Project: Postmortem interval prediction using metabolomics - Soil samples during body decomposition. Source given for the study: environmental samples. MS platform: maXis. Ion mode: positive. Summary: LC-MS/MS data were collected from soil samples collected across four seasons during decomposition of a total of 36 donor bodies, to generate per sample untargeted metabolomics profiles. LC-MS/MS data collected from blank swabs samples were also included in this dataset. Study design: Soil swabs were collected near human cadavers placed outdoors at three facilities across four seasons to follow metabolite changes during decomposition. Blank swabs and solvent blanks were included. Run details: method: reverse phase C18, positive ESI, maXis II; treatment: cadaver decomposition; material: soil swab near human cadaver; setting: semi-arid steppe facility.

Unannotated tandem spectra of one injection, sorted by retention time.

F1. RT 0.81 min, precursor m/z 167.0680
strong (>30%): 161.9842 125.0500 143.9790 163.0181 144.0026

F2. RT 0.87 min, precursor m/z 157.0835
strong (>30%): 157.0829
medium (5-30%): 139.1138

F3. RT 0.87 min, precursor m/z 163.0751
strong (>30%): 163.0778 105.0373
medium (5-30%): 106.0216 139.9750

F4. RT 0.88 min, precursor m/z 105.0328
strong (>30%): 105.0353
medium (5-30%): 105.0138 105.0606
weak (<5%): 104.9790

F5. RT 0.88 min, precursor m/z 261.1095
strong (>30%): 261.1134
medium (5-30%): 146.0397 163.0574 217.0104 109.1072 218.0514 217.1034 203.0430 216.0646
weak (<5%): 155.0891

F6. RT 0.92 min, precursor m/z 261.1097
strong (>30%): 243.0910 217.9956

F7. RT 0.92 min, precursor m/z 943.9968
strong (>30%): 944.0013
medium (5-30%): 660.8177 266.9880 352.9818 391.8937 647.9446 424.4727 513.8955 806.9213 453.9471 337.0936 838.0338 725.8032 882.9990
weak (<5%): 600.9816 721.3763 539.1684 296.9929

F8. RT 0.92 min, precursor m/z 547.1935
strong (>30%): 337.1017
medium (5-30%): 338.1017 337.0670 233.0762 338.0222
weak (<5%): 339.1027 243.1178 337.0127 175.9837 395.8733 427.1011 233.0377 339.1243 267.0564 235.1407 371.0408 374.0598 365.1371

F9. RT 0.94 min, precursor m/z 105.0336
strong (>30%): 105.0326
medium (5-30%): 105.0124

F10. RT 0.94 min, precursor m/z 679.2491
strong (>30%): 365.1347 337.1023
medium (5-30%): 366.1342 338.0944 367.1436
weak (<5%): 366.0717 339.1083 336.9969

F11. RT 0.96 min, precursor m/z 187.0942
strong (>30%): 168.0795 146.9599

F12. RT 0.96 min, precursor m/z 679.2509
strong (>30%): 365.1352 337.1051
medium (5-30%): 366.1332 338.0988 367.1458
weak (<5%): 366.0881 337.0307 338.0459 662.7331

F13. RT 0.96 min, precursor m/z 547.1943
strong (>30%): 337.1060 338.1049
medium (5-30%): 233.0794 365.1189
weak (<5%): 220.0857 336.9955 149.0582 413.1016 382.9530 263.0042 268.9268 346.1579 347.1066 183.2305 249.0400 355.1058 233.0261 411.9374

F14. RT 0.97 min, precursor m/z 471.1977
strong (>30%): 337.1054
medium (5-30%): 338.1060 261.1134 337.0394 186.1241 163.0789 270.0570 339.0884 157.0804 243.0627 261.0763 366.1343
weak (<5%): 397.0949 337.2469 435.2812 341.2074 341.2998 337.3796

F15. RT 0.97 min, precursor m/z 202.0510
strong (>30%): 86.0624 121.0781

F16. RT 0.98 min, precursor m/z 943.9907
strong (>30%): 943.9790
medium (5-30%): 451.3660 583.6021 678.0158 365.1143 519.0855 428.9604 477.1134 567.8517 674.0399 342.9080 303.0558 516.9334 341.2195 582.0466 673.8888
weak (<5%): 407.0646 836.8647

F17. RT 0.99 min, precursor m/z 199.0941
strong (>30%): 199.0912
medium (5-30%): 105.0371 138.0264 181.0916 99.0459 123.0523 179.0053 139.0824

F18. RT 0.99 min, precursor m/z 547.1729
strong (>30%): 337.1021
medium (5-30%): 338.0704 338.1155 337.0415 233.0770 337.0168 247.9281 289.0460 431.9563 339.1096
weak (<5%): 230.0480 388.1432 336.9662 471.0040 503.0144 234.0857 338.0374 101.1286

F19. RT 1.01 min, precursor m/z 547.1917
strong (>30%): 337.1061 338.1062
medium (5-30%): 233.0692 234.0865 338.0612 336.9026
weak (<5%): 355.1343 237.0685 344.9313 337.0063 365.1505 393.9714 366.1324 308.1375 283.0202

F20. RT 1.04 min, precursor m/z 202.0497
strong (>30%): 167.1401 200.1063 141.0955 183.0736

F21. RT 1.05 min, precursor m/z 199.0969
strong (>30%): 199.0956
medium (5-30%): 121.0337 183.0666 163.1514 181.0795 197.0160

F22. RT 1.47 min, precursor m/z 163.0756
strong (>30%): 163.0722 105.0384
medium (5-30%): 105.0056

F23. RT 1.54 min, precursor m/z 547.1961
strong (>30%): 337.1065 337.0868
medium (5-30%): 233.0785 337.0380 338.1059 235.0815 339.1103 231.1105 234.0694 254.9629 359.0154 335.1642 173.1178
weak (<5%): 253.0988 338.0690 365.1326 526.9791 385.0890

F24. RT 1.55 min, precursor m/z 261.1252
strong (>30%): 143.0756 191.0655 243.1235 187.0438

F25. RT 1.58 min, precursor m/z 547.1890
strong (>30%): 337.1016
medium (5-30%): 233.0719 338.1117 89.9233 173.0514 232.9984
weak (<5%): 315.0584 339.1085 229.9332 387.0416 234.0937 336.9286 345.9445 396.9142 328.9389 338.1881 337.1612 390.0713

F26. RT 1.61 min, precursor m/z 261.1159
strong (>30%): 261.1126
medium (5-30%): 219.0464 205.0279

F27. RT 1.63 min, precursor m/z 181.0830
strong (>30%): 181.0856
medium (5-30%): 159.9379 165.0765
weak (<5%): 157.9732 97.9568 124.9391

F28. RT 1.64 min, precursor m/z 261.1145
strong (>30%): 150.9741 201.1563 198.0297

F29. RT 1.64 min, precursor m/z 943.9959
strong (>30%): 943.9838
medium (5-30%): 413.1390 291.0736 661.3068 740.8187 658.9734
weak (<5%): 901.9776 657.0889 685.3558 736.9346 406.9991 480.9822 679.0674

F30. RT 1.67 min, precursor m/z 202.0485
strong (>30%): 185.1122 97.0500 176.9727

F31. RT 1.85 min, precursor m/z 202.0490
strong (>30%): 202.0480 183.1018
medium (5-30%): 165.0806 186.0475 183.0637 178.9607

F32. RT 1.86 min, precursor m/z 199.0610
strong (>30%): 178.9948 182.0907 100.0503 175.0392 174.9705 142.9943 189.1975 115.0386

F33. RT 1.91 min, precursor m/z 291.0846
strong (>30%): 165.0571 139.0330
medium (5-30%): 165.0372 161.0442 99.0258 223.1243 287.1493 269.1137 289.1991 170.9951 273.0866 271.1028 123.0420 275.1773 285.1467 168.0252 241.0001 163.0678

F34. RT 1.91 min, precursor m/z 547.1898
strong (>30%): 337.1071
medium (5-30%): 338.1004 233.0769 337.0289 349.0440
weak (<5%): 336.9588 335.1514 149.0561 339.1102 371.1719 233.0302 237.0003 266.1105 415.1369 418.0873 325.0941 491.1028 319.9233

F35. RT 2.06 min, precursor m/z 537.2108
strong (>30%): 337.1036 303.0818
medium (5-30%): 365.1367 535.1545 225.1158 337.0544 273.0573 435.1202 224.1275 435.1576 217.0438 304.0809 272.0790 338.0973 398.8137 445.1414 217.0884 280.0556

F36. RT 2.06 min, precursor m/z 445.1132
strong (>30%): 233.0760 265.1362 445.1074 266.1463 193.0895 248.1188
medium (5-30%): 181.0529 262.9704 234.9955 267.1678 133.1038 419.0798 234.0803 259.0449 233.0309 405.0798 235.0925 297.9116

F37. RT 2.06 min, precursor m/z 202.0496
strong (>30%): 202.0464 185.0814
medium (5-30%): 167.0646 169.0138 184.1312 157.1335 183.0250 185.0601 93.0726
weak (<5%): 141.0554

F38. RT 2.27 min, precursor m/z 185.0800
strong (>30%): 185.0835
medium (5-30%): 153.0592 167.0997 85.0308 170.0349 155.0661 163.1044
weak (<5%): 154.0287 155.0459 109.1004 125.0645 168.1085 121.0594 169.1355

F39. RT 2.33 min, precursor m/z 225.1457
strong (>30%): 225.1449 207.1403 123.1144 207.1048
medium (5-30%): 85.0341 123.0863 209.0800 119.0842 209.1437 159.0781 136.0755 109.1052 165.0961 204.0770 179.0930 165.0673 155.9947 162.1065

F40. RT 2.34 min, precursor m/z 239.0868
strong (>30%): 239.0905 163.0750
medium (5-30%): 109.1043 105.0345 149.0936 221.0744 95.0864 167.0666 208.2161 180.0672

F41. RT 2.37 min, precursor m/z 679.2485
strong (>30%): 365.1343 337.1025
medium (5-30%): 366.1391 338.1107
weak (<5%): 365.0460 339.1070 365.0121

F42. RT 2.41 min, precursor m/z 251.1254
strong (>30%): 233.0578 205.0780 215.1283 173.0720 125.0887 137.0990 175.0992 225.0143 235.1344 249.0367 233.0886
medium (5-30%): 233.1076 245.1025

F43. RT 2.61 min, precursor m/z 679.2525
strong (>30%): 365.1342 337.1045
medium (5-30%): 366.1436 338.1115
weak (<5%): 243.0907 365.0590 367.1297

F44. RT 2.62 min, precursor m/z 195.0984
strong (>30%): 109.0436 163.0754 175.0293 99.0809 178.0931 161.0398 131.0860 109.0961 129.0925 175.0949 170.9610 177.0851 179.1129

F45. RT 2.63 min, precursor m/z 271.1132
strong (>30%): 271.1105 247.0220
medium (5-30%): 93.0501 265.0232 237.1205 111.0970 217.1327 167.0921 248.0054 165.0627 191.0968 238.0939 215.0338 223.0623 143.0865 177.1276 253.2154 119.0380

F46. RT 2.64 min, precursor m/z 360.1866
strong (>30%): 163.0725
medium (5-30%): 164.0795 105.0290 343.1061 358.1727 306.1816 262.0314 247.0261 272.1193 358.1391 209.0473 119.0863 181.0516 183.0616 128.0666 207.1457 295.0481 213.0819

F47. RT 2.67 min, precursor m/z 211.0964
strong (>30%): 149.0574 105.0315
medium (5-30%): 124.0839 175.1408 150.0437 123.0920 192.1157 179.0797 107.0758 177.0847 178.9993 175.1103 128.0708 156.0765 193.1162 167.0712 155.0963 160.9938

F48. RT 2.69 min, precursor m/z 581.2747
strong (>30%): 337.1023 267.1557 249.1088
medium (5-30%): 268.1642 265.1047 250.1228 268.1391 579.1985 323.1473 265.1408 579.1660 337.0083 373.1313 365.1380 417.1494 366.1283 281.1294 338.1025

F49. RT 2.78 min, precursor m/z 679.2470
strong (>30%): 365.1353 337.1033
medium (5-30%): 366.1409 338.1079
weak (<5%): 338.0538 366.0435 367.1463 367.1911 363.1682 336.9920 436.2111

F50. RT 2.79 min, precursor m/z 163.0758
strong (>30%): 163.0730
medium (5-30%): 105.0194 123.0882
weak (<5%): 105.0033

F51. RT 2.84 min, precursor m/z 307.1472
strong (>30%): 307.1498
medium (5-30%): 289.1428 289.1636 305.1307 180.0650 261.1086 135.0759 123.0727 112.0904 139.0744 151.0300 193.0500 201.0875 291.1230 222.0620 267.0132 272.9924 273.1654

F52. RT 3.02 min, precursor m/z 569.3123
strong (>30%): 167.0687 337.0987 423.1858 249.1037 181.0853 307.1484 405.1725
medium (5-30%): 175.0854 367.1332 353.0851 295.0938 406.1731 547.0340 274.0604 338.1017 135.0795 168.0810 153.0824

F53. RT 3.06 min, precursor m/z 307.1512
strong (>30%): 307.1491
medium (5-30%): 305.1216 289.0914 253.1786 290.1530 212.0718 125.0953
weak (<5%): 135.0696 263.0819 181.0465 247.1152 252.1750 293.0815 290.0915 305.0495 249.0833 221.1144 291.1676

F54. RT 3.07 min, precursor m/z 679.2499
strong (>30%): 365.1331 337.1038
medium (5-30%): 366.1414 338.1091 367.2122
weak (<5%): 367.1504 395.1726 263.1431 337.0325 367.1890 367.1193 133.0893 335.1779 97.0994

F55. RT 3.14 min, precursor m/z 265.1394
strong (>30%): 265.1400
medium (5-30%): 249.1107 209.1160 249.1501
weak (<5%): 244.7275 180.0842 173.0425 173.0127 81.0551 229.1718 107.0842 179.0253 159.0674 161.0876 263.1202 189.1287 205.0499 231.0927

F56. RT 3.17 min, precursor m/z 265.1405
strong (>30%): 265.1396
medium (5-30%): 249.1208 249.1531 219.0492 263.0791 99.0476 209.0926 209.1171 213.0826 196.8207 131.0821 195.1036 155.1076 173.0631 191.0988 253.9874 245.0970 167.0964

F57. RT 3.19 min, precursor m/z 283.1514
strong (>30%): 283.1528
medium (5-30%): 113.1290 281.1400 171.1281 99.0475 247.2334 107.0489 269.0739 264.1175 112.0898 205.1220 93.0726 249.0710 265.1382 124.0551 248.2381 213.1736 242.2038

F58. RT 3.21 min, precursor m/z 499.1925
strong (>30%): 499.1926
weak (<5%): 337.1082 261.1083 497.2205 334.1098 265.0751 289.0826 181.0447 268.0856 325.1688 309.1664 229.0556 291.1419 107.0514 182.0535 238.0422 169.0503 223.0364

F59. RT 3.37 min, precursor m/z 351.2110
strong (>30%): 351.2106
medium (5-30%): 349.1606 349.1904 233.0816 333.2056 182.0417 267.0642 167.0712 201.0810
weak (<5%): 179.0548 307.0237 157.0629 246.0712 151.0545 250.1101 161.0733 339.1108 149.0532

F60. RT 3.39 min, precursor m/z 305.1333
strong (>30%): 305.1289
medium (5-30%): 303.1608 129.0754 147.0786 303.1275 302.0835 285.0915
weak (<5%): 250.0109 261.1858 121.0667 219.1290 127.0699 219.0889 289.1071 147.0579 283.0440 169.1165 239.1214

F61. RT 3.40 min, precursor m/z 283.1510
strong (>30%): 283.1519 265.2515 183.1017
medium (5-30%): 265.1459 260.0908 89.0614 266.1328 247.2449 223.1309 247.1421 138.0999 99.0455 184.1072 267.1672 137.0682 248.1505 209.0674 265.1005

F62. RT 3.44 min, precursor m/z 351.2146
strong (>30%): 349.1950 349.1397 334.1239 213.1158 225.1016 315.1432
medium (5-30%): 185.0852 179.0761 111.0849 314.1327 207.0680 167.0174 217.0830 235.0862 309.0669 207.0215 333.2126 205.1155

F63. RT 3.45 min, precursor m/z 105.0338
strong (>30%): 105.0702 105.0349
medium (5-30%): 104.0593 105.0530 105.0095 104.9921

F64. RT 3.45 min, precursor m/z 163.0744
strong (>30%): 163.0725
medium (5-30%): 105.0347 133.0797 106.0404 135.0390

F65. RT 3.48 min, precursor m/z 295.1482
strong (>30%): 295.1470
medium (5-30%): 293.1781 137.0934 125.0946 277.1412 235.0894 155.1082 141.0747 200.1469 285.0661 167.0997
weak (<5%): 127.0734 177.1224 177.0571 277.1800 152.1129 268.0409 254.1656

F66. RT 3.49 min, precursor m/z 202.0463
strong (>30%): 202.0452
medium (5-30%): 139.1120 93.0719 185.1125 192.0683 185.0915 105.0288

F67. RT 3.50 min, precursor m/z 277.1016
strong (>30%): 277.1028
medium (5-30%): 261.1773 109.0690 105.0251 251.2005 260.1226 181.0447 137.1340 259.0848 179.1068 261.1009 186.9942 275.1976 223.1570 106.9421 215.0301 151.1396
weak (<5%): 221.0774

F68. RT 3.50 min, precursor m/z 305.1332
strong (>30%): 305.1340
medium (5-30%): 105.0334 303.1391 179.1122 215.0540 273.1296 165.1264 167.0981 126.0882 277.0876
weak (<5%): 271.1237 233.1750 196.9995 267.1872 173.1216 143.1054 138.0386 287.1757

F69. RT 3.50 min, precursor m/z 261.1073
strong (>30%): 261.1058
medium (5-30%): 139.0708 179.0994 259.0779 151.1191 183.1123 243.1573 225.1579 259.1590 217.1137 209.1400 239.2241
weak (<5%): 135.0805

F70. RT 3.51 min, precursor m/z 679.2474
strong (>30%): 365.1333 337.1004
medium (5-30%): 366.1347 338.1020
weak (<5%): 367.2084 335.1793 365.1924 365.0585 91.0513 175.1123

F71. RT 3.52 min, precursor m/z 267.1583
strong (>30%): 173.0482 243.0780 184.0818 135.0406 251.1417 165.0896 222.1288 247.0760 184.1353 205.0716 249.1860 159.1142 265.1059 261.1277 225.0760 249.1253 210.1217 167.1057

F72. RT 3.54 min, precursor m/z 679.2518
strong (>30%): 365.1363 337.1018
medium (5-30%): 366.1381 338.0977 365.0634
weak (<5%): 365.0298 367.1346 365.1899 335.1309 125.0612 280.1786 337.1679

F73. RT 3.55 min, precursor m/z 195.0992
strong (>30%): 195.0985
medium (5-30%): 178.1114 189.0384 154.9327 172.9896 123.0774 177.1373

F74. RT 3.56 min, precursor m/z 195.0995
strong (>30%): 195.0972
medium (5-30%): 135.1138 106.0253 190.0391 177.1347
